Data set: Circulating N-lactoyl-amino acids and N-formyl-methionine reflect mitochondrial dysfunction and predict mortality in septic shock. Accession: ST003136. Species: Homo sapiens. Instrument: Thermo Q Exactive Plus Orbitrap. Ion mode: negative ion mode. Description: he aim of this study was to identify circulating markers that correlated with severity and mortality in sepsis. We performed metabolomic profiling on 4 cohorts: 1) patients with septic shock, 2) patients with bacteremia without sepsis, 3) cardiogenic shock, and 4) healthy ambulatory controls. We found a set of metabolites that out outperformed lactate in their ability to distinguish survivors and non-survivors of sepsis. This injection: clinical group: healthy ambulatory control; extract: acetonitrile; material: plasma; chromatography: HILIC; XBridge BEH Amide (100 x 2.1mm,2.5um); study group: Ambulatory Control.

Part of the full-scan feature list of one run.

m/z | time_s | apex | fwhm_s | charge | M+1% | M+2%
659.570 | 403 | 3.8e5 | 3 | - | - | -
77.298 | 403 | 3.6e5 | 7 | - | - | -
244.001 | 403 | 2.7e5 | 5 | - | - | -
663.061 | 403 | 2.6e5 | 5 | - | - | -
284.033 | 403 | 2.6e5 | 6 | - | - | -
291.920 | 403 | 2.6e5 | 8 | - | - | -
73.232 | 403 | 2.4e5 | 5 | - | - | -
311.019 | 403 | 2.4e5 | 8 | - | - | -
426.998 | 403 | 1.6e5 | 8 | - | - | -
269.010 | 403 | 1.5e5 | 6 | - | - | -
203.068 | 403 | 1.4e5 | 8 | - | - | -
129.056 | 403 | 1.1e5 | 543 | - | - | -
157.123 | 403 | 1.1e5 | 362 | - | - | -
143.108 | 403 | 1.0e5 | 28 | - | - | -
100.041 | 403 | 9.9e4 | 12 | - | - | -
175.072 | 403 | 8.9e4 | 37 | - | - | -
73.030 | 404 | 5.2e5 | 216 | - | - | -
351.050 | 404 | 4.4e5 | 9 | - | - | -
366.987 | 404 | 2.9e5 | 8 | - | - | -
670.059 | 404 | 1.7e5 | 5 | - | - | -
115.040 | 404 | 1.6e5 | 551 | - | - | -
189.088 | 404 | 8.4e4 | 10 | - | - | -
397.079 | 405 | 3.0e5 | 8 | - | - | -
111.009 | 405 | 2.1e5 | 11 | - | - | -
169.977 | 405 | 1.9e5 | 7 | - | - | -
290.924 | 407 | 5.4e5 | 8 | - | - | -
403.100 | 407 | 1.8e5 | 6 | - | - | -
291.143 | 407 | 1.7e5 | 3 | - | - | -
348.999 | 407 | 1.1e5 | 14 | - | - | -
315.050 | 407 | 6.7e4 | 6 | - | - | -
165.041 | 408 | 1.8e5 | 55 | - | - | -
348.105 | 408 | 8.2e4 | 5 | - | - | -
160.025 | 408 | 7.9e4 | 20 | - | - | -
91.030 | 409 | 2.0e5 | 42 | - | - | -
205.035 | 409 | 1.9e5 | 18 | - | - | -
272.072 | 409 | 1.1e5 | 11 | - | - | -
143.021 | 409 | 8.4e4 | 46 | - | - | -
957.176 | 409 | 7.4e4 | 5 | - | - | -
191.003 | 409 | 4.9e4 | 6 | - | - | -
140.961 | 409 | 3.2e4 | 25 | - | - | -
87.009 | 410 | 4.6e5 | 8 | - | - | -
307.079 | 410 | 4.1e5 | 7 | 1 | 9 | -
433.015 | 410 | 2.8e5 | 16 | 1 | 13 | -
665.085 | 410 | 1.5e5 | 11 | 1 | 34 | -
209.030 | 410 | 1.3e5 | 11 | - | - | -
115.077 | 410 | 1.1e5 | 283 | - | - | -
305.063 | 410 | 1.0e5 | 5 | - | - | -
703.033 | 410 | 9.2e4 | 8 | 1 | 44 | -
725.016 | 410 | 7.1e4 | 7 | - | - | -
141.011 | 410 | 6.5e4 | 10 | - | - | -
158.994 | 410 | 4.5e4 | 7 | - | - | -
527.023 | 410 | 3.7e4 | 5 | - | - | -
530.031 | 410 | 3.2e4 | 6 | - | - | -
166.994 | 410 | 2.8e4 | 85 | - | - | -
96.960 | 411 | 6.3e5 | 14 | - | - | -
335.048 | 411 | 4.9e5 | 26 | 1 | 14 | -
294.994 | 411 | 3.9e5 | 8 | - | - | -
255.233 | 411 | 1.6e5 | 268 | - | - | -
293.998 | 411 | 1.0e5 | 8 | - | - | -
687.068 | 411 | 9.9e4 | 10 | 1 | 20 | -
627.138 | 411 | 9.9e4 | 10 | - | - | -
250.987 | 411 | 8.0e4 | 10 | - | - | -
223.083 | 411 | 6.7e4 | 37 | - | - | -
649.121 | 411 | 5.6e4 | 10 | - | - | -
171.139 | 411 | 4.1e4 | 258 | - | - | -
519.039 | 411 | 3.9e4 | 7 | - | - | -
141.022 | 411 | 3.6e4 | 29 | - | - | -
219.051 | 411 | 3.1e4 | 8 | - | - | -
130.999 | 411 | 2.5e4 | 8 | - | - | -
96.970 | 413 | 4.4e5 | 8 | - | - | -
449.153 | 413 | 3.0e5 | 6 | - | - | -
85.030 | 413 | 2.7e5 | 12 | - | - | -
121.030 | 413 | 2.1e5 | 545 | - | - | -
401.070 | 413 | 1.3e5 | 8 | - | - | -
373.003 | 413 | 1.0e5 | 21 | - | - | -
515.018 | 413 | 7.6e4 | 16 | - | - | -
407.090 | 413 | 7.3e4 | 8 | - | - | -
113.036 | 413 | 7.0e4 | 366 | - | - | -
709.050 | 413 | 6.6e4 | 11 | - | - | -
154.999 | 413 | 6.5e4 | 13 | - | - | -
141.011 | 413 | 5.5e4 | 68 | - | - | -
224.073 | 413 | 4.9e4 | 4 | - | - | -
473.008 | 413 | 4.8e4 | 12 | - | - | -
80.012 | 413 | 4.7e4 | 49 | - | - | -
747.006 | 413 | 3.0e4 | 10 | - | - | -
242.985 | 413 | 2.7e4 | 90 | - | - | -
138.037 | 413 | 2.5e4 | 35 | - | - | -
135.971 | 413 | 2.4e4 | 69 | - | - | -
129.019 | 414 | 4.2e5 | 22 | 1 | 6 | -
191.013 | 414 | 2.8e5 | 13 | - | - | -
113.025 | 414 | 1.0e5 | 230 | - | - | -
191.006 | 414 | 8.7e4 | 7 | - | - | -
351.022 | 414 | 8.3e4 | 29 | - | - | -
448.990 | 414 | 6.9e4 | 21 | - | - | -
99.009 | 414 | 5.7e4 | 397 | - | - | -
731.032 | 414 | 5.5e4 | 12 | - | - | -
261.073 | 414 | 5.1e4 | 8 | - | - | -
134.018 | 414 | 4.9e4 | 17 | - | - | -
177.041 | 414 | 4.3e4 | 466 | - | - | -
280.043 | 414 | 4.0e4 | 9 | - | - | -
162.049 | 414 | 4.0e4 | 61 | - | - | -
255.060 | 414 | 3.8e4 | 26 | - | - | -
103.022 | 414 | 2.9e4 | 250 | - | - | -
555.010 | 414 | 2.5e4 | 14 | - | - | -
597.021 | 414 | 2.3e4 | 20 | - | - | -
357.030 | 415 | 2.7e5 | 36 | 1 | 13 | -
439.033 | 415 | 1.1e5 | 40 | 1 | 17 | -
335.158 | 415 | 8.7e4 | 6 | - | - | -
115.004 | 415 | 6.9e4 | 56 | - | - | -
341.178 | 415 | 5.7e4 | 7 | - | - | -
118.942 | 415 | 4.6e4 | 71 | - | - | -
671.103 | 415 | 3.4e4 | 12 | - | - | -
123.049 | 415 | 2.9e4 | 42 | - | - | -
335.036 | 415 | 2.8e4 | 25 | - | - | -
199.171 | 416 | 4.1e4 | 313 | - | - | -
85.005 | 417 | 4.5e5 | 141 | - | - | -
293.136 | 417 | 1.1e5 | 11 | - | - | -
503.162 | 417 | 8.3e4 | 9 | - | - | -
563.183 | 417 | 4.6e4 | 9 | - | - | -
341.109 | 417 | 4.0e4 | 9 | - | - | -
97.030 | 417 | 2.6e4 | 180 | - | - | -
196.976 | 417 | 2.5e4 | 5 | - | - | -
344.013 | 417 | 2.5e4 | 13 | - | - | -
173.093 | 417 | 2.3e4 | 11 | - | - | -
296.038 | 419 | 2.3e5 | 16 | 1 | 8 | 9
91.030 | 419 | 1.9e5 | 41 | - | - | -
74.025 | 419 | 8.6e4 | 483 | - | - | -
137.036 | 419 | 7.5e4 | 65 | - | - | -
299.156 | 419 | 7.3e4 | 10 | - | - | -
213.002 | 419 | 4.0e4 | 79 | - | - | -
344.017 | 419 | 3.4e4 | 13 | - | - | -
537.010 | 419 | 2.8e4 | 29 | - | - | -
203.068 | 420 | 7.3e4 | 24 | - | - | -
143.035 | 420 | 4.9e4 | 134 | - | - | -
83.025 | 421 | 5.7e5 | 89 | - | - | -
163.025 | 421 | 9.0e4 | 138 | - | - | -
114.980 | 421 | 6.4e4 | 84 | - | - | -
455.007 | 421 | 6.4e4 | 68 | - | - | -
185.076 | 421 | 5.5e4 | 95 | - | - | -
521.036 | 421 | 4.1e4 | 41 | - | - | -
200.945 | 421 | 4.0e4 | 69 | - | - | -
253.033 | 421 | 3.9e4 | 12 | - | - | -
530.993 | 421 | 2.8e4 | 23 | - | - | -
315.023 | 421 | 2.5e4 | 22 | - | - | -
307.151 | 422 | 2.2e5 | 10 | 1 | 15 | -
313.172 | 422 | 1.4e5 | 8 | - | - | -
103.004 | 422 | 7.1e4 | 132 | - | - | -
164.978 | 422 | 3.2e4 | 73 | - | - | -
187.109 | 422 | 2.9e4 | 9 | - | - | -
120.013 | 425 | 3.3e5 | 14 | - | - | -
151.985 | 425 | 8.9e4 | 13 | - | - | -
74.007 | 425 | 4.1e4 | 12 | - | - | -
276.973 | 425 | 3.1e4 | 20 | - | - | -
117.997 | 425 | 2.4e4 | 10 | - | - | -
260.999 | 426 | 2.5e5 | 21 | 1 | 6 | -
119.976 | 426 | 1.2e5 | 14 | - | - | -
300.991 | 426 | 6.6e4 | 26 | - | - | -
320.062 | 426 | 4.9e4 | 5 | - | - | -
240.015 | 426 | 3.7e4 | 13 | - | - | -
122.976 | 428 | 9.0e4 | 16 | - | - | -
343.002 | 429 | 5.4e4 | 30 | - | - | -
382.994 | 429 | 2.6e4 | 29 | - | - | -
358.976 | 429 | 2.3e4 | 38 | - | - | -
195.051 | 430 | 2.5e5 | 109 | - | - | -
191.056 | 430 | 7.2e4 | 102 | - | - | -
127.051 | 430 | 3.3e4 | 96 | - | - | -
149.046 | 430 | 3.2e4 | 92 | - | - | -
425.005 | 430 | 2.5e4 | 24 | - | - | -
152.047 | 432 | 3.4e4 | 136 | - | - | -
168.078 | 432 | 3.1e4 | 38 | - | - | -
143.916 | 433 | 8.5e4 | 73 | - | - | -
140.012 | 433 | 3.7e4 | 87 | - | - | -
202.120 | 433 | 3.1e4 | 14 | - | - | -
154.062 | 434 | 5.5e5 | 31 | - | - | -
158.970 | 434 | 2.8e4 | 71 | - | - | -
82.954 | 436 | 6.7e4 | 106 | - | - | -
368.060 | 436 | 3.6e4 | 11 | - | - | -
139.026 | 437 | 4.9e4 | 99 | - | - | -
167.021 | 439 | 2.2e5 | 110 | - | - | -
215.033 | 439 | 6.3e4 | 67 | - | - | -
116.973 | 439 | 6.3e4 | 69 | - | - | -
155.066 | 439 | 4.0e4 | 52 | - | - | -
107.046 | 441 | 8.0e4 | 88 | - | - | -
104.036 | 441 | 5.6e4 | 88 | - | - | -
295.005 | 441 | 3.1e4 | 70 | - | - | -
220.945 | 442 | 9.5e4 | 69 | - | - | -
182.032 | 443 | 3.6e5 | 105 | - | - | -
246.981 | 443 | 2.7e5 | 67 | - | - | -
410.988 | 443 | 6.1e4 | 64 | - | - | -
344.959 | 443 | 5.7e4 | 65 | - | - | -
302.948 | 443 | 5.7e4 | 63 | - | - | -
144.976 | 443 | 4.3e4 | 81 | - | - | -
360.990 | 443 | 3.2e4 | 58 | - | - | -
384.951 | 443 | 3.0e4 | 57 | - | - | -
311.169 | 443 | 2.4e4 | 33 | - | - | -
368.920 | 443 | 2.3e4 | 63 | - | - | -
204.971 | 445 | 1.5e5 | 68 | - | - | -
262.955 | 445 | 1.1e5 | 68 | - | - | -
142.996 | 445 | 7.5e4 | 74 | - | - | -
368.977 | 445 | 4.9e4 | 55 | - | - | -
352.946 | 445 | 3.3e4 | 53 | - | - | -
116.960 | 445 | 3.1e4 | 83 | - | - | -
180.952 | 445 | 3.0e4 | 75 | - | - | -
204.913 | 445 | 2.8e4 | 65 | - | - | -
328.985 | 446 | 1.2e5 | 65 | - | - | -
286.974 | 446 | 9.4e4 | 65 | - | - | -
182.989 | 446 | 5.0e4 | 72 | - | - | -
492.991 | 446 | 2.6e4 | 54 | - | - | -
305.024 | 447 | 1.1e5 | 69 | - | - | -
345.016 | 447 | 8.8e4 | 64 | - | - | -
274.141 | 447 | 3.2e4 | 16 | - | - | -
101.981 | 449 | 2.8e4 | 59 | - | - | -
100.986 | 450 | 2.5e5 | 266 | - | - | -
191.017 | 450 | 4.1e4 | 12 | - | - | -
665.215 | 451 | 6.0e4 | 8 | - | - | -
270.943 | 451 | 4.2e4 | 64 | - | - | -
146.966 | 453 | 1.0e5 | 71 | - | - | -
283.265 | 453 | 6.2e4 | 245 | - | - | -
450.980 | 453 | 2.3e4 | 51 | - | - | -
91.030 | 454 | 1.7e5 | 11 | - | - | -
201.136 | 455 | 1.1e5 | 12 | - | - | -
221.053 | 455 | 3.7e4 | 86 | - | - | -
181.010 | 457 | 5.4e5 | 268 | - | - | -
196.984 | 458 | 4.9e4 | 73 | - | - | -
278.987 | 458 | 2.9e4 | 75 | - | - | -
143.992 | 459 | 3.9e4 | 57 | - | - | -
427.019 | 459 | 2.6e4 | 60 | - | - | -
118.970 | 459 | 2.3e4 | 67 | - | - | -
136.033 | 461 | 5.7e5 | 16 | - | - | -
200.987 | 462 | 6.0e4 | 64 | - | - | -
426.962 | 463 | 3.4e4 | 60 | - | - | -
387.027 | 467 | 5.2e4 | 55 | - | - | -
446.965 | 467 | 4.8e4 | 38 | - | - | -
182.013 | 467 | 2.7e4 | 79 | - | - | -
282.958 | 469 | 1.6e5 | 51 | 1 | 6 | -
223.020 | 469 | 1.5e5 | 77 | - | - | -
263.013 | 469 | 1.4e5 | 68 | - | - | -
364.961 | 469 | 9.1e4 | 49 | - | - | -
183.016 | 469 | 8.7e4 | 95 | - | - | -
380.935 | 469 | 5.1e4 | 45 | - | - | -
298.932 | 470 | 8.4e4 | 46 | - | - | -
200.955 | 470 | 4.7e4 | 51 | - | - | -
118.952 | 471 | 4.0e4 | 51 | - | - | -
187.120 | 479 | 1.7e5 | 11 | 1 | 10 | -
269.124 | 479 | 3.0e4 | 10 | - | - | -
213.086 | 482 | 8.7e4 | 16 | - | - | -
178.060 | 482 | 5.4e4 | 19 | - | - | -
197.994 | 482 | 3.5e4 | 34 | - | - | -
479.052 | 482 | 2.3e4 | 6 | - | - | -
337.111 | 483 | 1.6e5 | 14 | 1 | 11 | -
419.114 | 483 | 6.5e4 | 14 | - | - | -
353.085 | 483 | 3.2e4 | 14 | - | - | -
171.075 | 483 | 3.2e4 | 21 | - | - | -
397.048 | 483 | 3.0e4 | 14 | - | - | -
487.178 | 483 | 2.8e4 | 14 | - | - | -
441.096 | 483 | 2.8e4 | 11 | - | - | -
311.146 | 483 | 2.5e4 | 16 | - | - | -
277.090 | 484 | 1.5e5 | 15 | - | - | -
375.067 | 484 | 8.7e4 | 13 | - | - | -
359.093 | 484 | 5.9e4 | 11 | - | - | -
327.177 | 484 | 5.9e4 | 9 | - | - | -
391.041 | 484 | 3.4e4 | 14 | - | - | -
489.157 | 484 | 3.3e4 | 11 | - | - | -
413.023 | 484 | 2.6e4 | 16 | - | - | -
211.060 | 484 | 2.4e4 | 14 | - | - | -
195.086 | 485 | 2.5e5 | 14 | 1 | 6 | 14
369.198 | 485 | 2.4e5 | 10 | 1 | 13 | -
293.064 | 485 | 2.0e5 | 15 | 1 | 7 | -
271.082 | 485 | 1.3e5 | 16 | - | - | -
305.048 | 485 | 1.2e5 | 25 | - | - | -
174.102 | 485 | 8.1e4 | 14 | - | - | -
347.216 | 485 | 7.6e4 | 11 | - | - | -
156.078 | 485 | 7.5e4 | 12 | - | - | -
451.202 | 485 | 6.4e4 | 11 | - | - | -
155.046 | 485 | 5.9e4 | 109 | - | - | -
258.082 | 485 | 4.8e4 | 14 | - | - | -
467.175 | 485 | 3.5e4 | 10 | - | - | -
533.204 | 485 | 2.5e4 | 9 | - | - | -
221.031 | 485 | 2.4e4 | 29 | - | - | -
154.062 | 487 | 5.4e5 | 25 | - | - | -
189.125 | 487 | 1.2e5 | 10 | - | - | -
118.051 | 487 | 7.3e4 | 88 | - | - | -
231.063 | 487 | 4.9e4 | 15 | - | - | -
296.038 | 487 | 4.1e4 | 34 | - | - | -
398.124 | 487 | 2.6e4 | 30 | - | - | -
509.159 | 487 | 2.6e4 | 14 | - | - | -
193.036 | 487 | 2.5e4 | 38 | - | - | -
132.080 | 487 | 2.4e4 | 15 | - | - | -
341.192 | 488 | 1.6e5 | 11 | 1 | 16 | -
145.092 | 488 | 7.4e4 | 6 | - | - | -
423.195 | 488 | 4.1e4 | 15 | - | - | -
105.019 | 488 | 3.8e4 | 108 | - | - | -
355.208 | 488 | 2.9e4 | 9 | - | - | -
293.176 | 489 | 1.5e5 | 250 | 1 | 21 | -
230.076 | 489 | 7.4e4 | 15 | - | - | -
320.063 | 489 | 6.0e4 | 16 | - | - | -
325.162 | 490 | 1.0e5 | 14 | - | - | -
333.079 | 490 | 9.3e4 | 11 | - | - | -
331.182 | 490 | 6.2e4 | 14 | - | - | -
321.060 | 490 | 4.6e4 | 14 | - | - | -
331.100 | 490 | 4.6e4 | 14 | - | - | -
241.117 | 490 | 4.1e4 | 12 | - | - | -
327.202 | 490 | 3.1e4 | 11 | - | - | -
361.111 | 490 | 3.1e4 | 12 | - | - | -
199.106 | 490 | 2.9e4 | 11 | - | - | -
279.073 | 490 | 2.8e4 | 10 | - | - | -
241.087 | 490 | 2.7e4 | 15 | - | - | -
281.110 | 490 | 2.4e4 | 7 | - | - | -
136.033 | 492 | 5.5e5 | 111 | - | - | -
313.186 | 492 | 1.4e5 | 15 | - | - | -
313.090 | 492 | 8.9e4 | 14 | - | - | -
267.094 | 492 | 8.4e4 | 14 | - | - | -
115.015 | 492 | 4.5e4 | 105 | - | - | -
203.057 | 492 | 3.8e4 | 23 | - | - | -
243.075 | 492 | 3.4e4 | 14 | - | - | -
115.921 | 492 | 3.1e4 | 18 | - | - | -
397.042 | 492 | 3.0e4 | 20 | - | - | -
201.027 | 492 | 2.4e4 | 95 | - | - | -
227.102 | 493 | 2.5e5 | 25 | - | - | -
185.091 | 493 | 1.6e5 | 18 | - | - | -
72.993 | 493 | 7.1e4 | 469 | - | - | -
229.081 | 493 | 4.1e4 | 18 | - | - | -
347.060 | 494 | 4.8e4 | 23 | - | - | -
265.057 | 495 | 1.2e5 | 19 | - | - | -
128.035 | 495 | 7.9e4 | 520 | - | - | -
299.170 | 495 | 4.9e4 | 21 | - | - | -
309.105 | 495 | 3.8e4 | 18 | - | - | -
153.031 | 495 | 3.0e4 | 486 | - | - | -
349.097 | 495 | 3.0e4 | 16 | - | - | -
191.029 | 495 | 2.6e4 | 19 | - | - | -
281.031 | 495 | 2.3e4 | 16 | - | - | -
391.108 | 495 | 2.3e4 | 19 | - | - | -
385.017 | 495 | 2.3e4 | 19 | - | - | -
111.020 | 497 | 9.0e4 | 522 | - | - | -
145.157 | 497 | 2.9e4 | 10 | - | - | -
191.013 | 497 | 2.7e4 | 17 | - | - | -
91.030 | 500 | 1.6e5 | 13 | - | - | -
278.001 | 500 | 4.0e4 | 121 | - | - | -
433.026 | 504 | 2.8e4 | 94 | - | - | -
411.043 | 508 | 3.5e4 | 253 | - | - | -
173.130 | 513 | 5.4e4 | 13 | - | - | -
295.005 | 516 | 2.4e4 | 62 | - | - | -
165.019 | 521 | 4.9e4 | 377 | - | - | -
83.025 | 523 | 5.3e5 | 65 | - | - | -
91.030 | 523 | 1.8e5 | 7 | - | - | -
78.959 | 524 | 4.8e5 | 348 | - | - | -
325.184 | 530 | 2.4e4 | 46 | - | - | -
190.933 | 533 | 4.0e4 | 10 | - | - | -
485.936 | 534 | 5.2e4 | 64 | - | - | -
710.980 | 534 | 3.2e4 | 40 | - | - | -
343.783 | 534 | 2.6e4 | 19 | - | - | -
91.030 | 536 | 1.7e5 | 16 | - | - | -
343.004 | 536 | 6.3e4 | 52 | - | - | -
209.030 | 536 | 5.3e4 | 77 | - | - | -
465.991 | 536 | 4.1e4 | 57 | - | - | -
205.035 | 536 | 3.3e4 | 69 | - | - | -
425.999 | 537 | 1.5e5 | 61 | 1 | 15 | -
300.005 | 537 | 4.3e4 | 38 | - | - | -
688.998 | 537 | 2.9e4 | 36 | - | - | -
583.913 | 537 | 2.6e4 | 68 | - | - | -
294.994 | 538 | 1.0e5 | 55 | - | - | -
344.204 | 538 | 2.3e4 | 12 | - | - | -
190.036 | 539 | 1.4e5 | 80 | 1 | 8 | -
463.954 | 539 | 1.0e5 | 70 | - | - | -
191.027 | 539 | 6.8e4 | 64 | - | - | -
112.041 | 539 | 6.1e4 | 270 | - | - | -
293.998 | 539 | 2.8e4 | 52 | - | - | -
311.169 | 539 | 2.7e4 | 36 | - | - | -
160.025 | 539 | 2.3e4 | 74 | - | - | -
191.029 | 542 | 7.3e4 | 76 | - | - | -
567.939 | 542 | 2.9e4 | 61 | - | - | -
508.001 | 543 | 6.1e4 | 65 | - | - | -
273.891 | 543 | 4.3e4 | 60 | - | - | -
342.000 | 545 | 6.1e5 | 59 | - | - | -
346.000 | 545 | 1.8e5 | 59 | - | - | -
344.017 | 545 | 6.3e4 | 56 | - | - | -
91.030 | 546 | 1.6e5 | 9 | - | - | -
344.013 | 546 | 5.4e4 | 55 | - | - | -
344.024 | 546 | 2.7e4 | 43 | - | - | -
372.971 | 546 | 2.3e4 | 55 | - | - | -
461.965 | 547 | 4.8e4 | 60 | - | - | -
590.005 | 547 | 3.0e4 | 55 | - | - | -
344.209 | 547 | 2.5e4 | 43 | - | - | -
116.929 | 549 | 6.1e5 | 133 | - | - | -
193.024 | 549 | 1.7e5 | 76 | - | - | -
543.968 | 551 | 3.0e4 | 72 | - | - | -
191.032 | 551 | 3.0e4 | 19 | - | - | -
91.030 | 555 | 1.6e5 | 8 | - | - | -
92.975 | 556 | 2.7e4 | 477 | - | - | -
191.013 | 558 | 7.8e4 | 38 | - | - | -
255.881 | 559 | 2.4e4 | 60 | - | - | -
200.987 | 560 | 1.3e5 | 123 | 1 | 10 | -
191.032 | 563 | 2.7e4 | 20 | - | - | -
191.109 | 564 | 4.2e4 | 23 | - | - | -
83.025 | 569 | 4.9e5 | 18 | - | - | -
112.999 | 571 | 3.8e4 | 522 | - | - | -
160.991 | 572 | 2.7e4 | 409 | - | - | -
91.030 | 575 | 1.6e5 | 20 | - | - | -
91.030 | 579 | 1.5e5 | 8 | - | - | -
191.107 | 581 | 3.2e4 | 36 | - | - | -
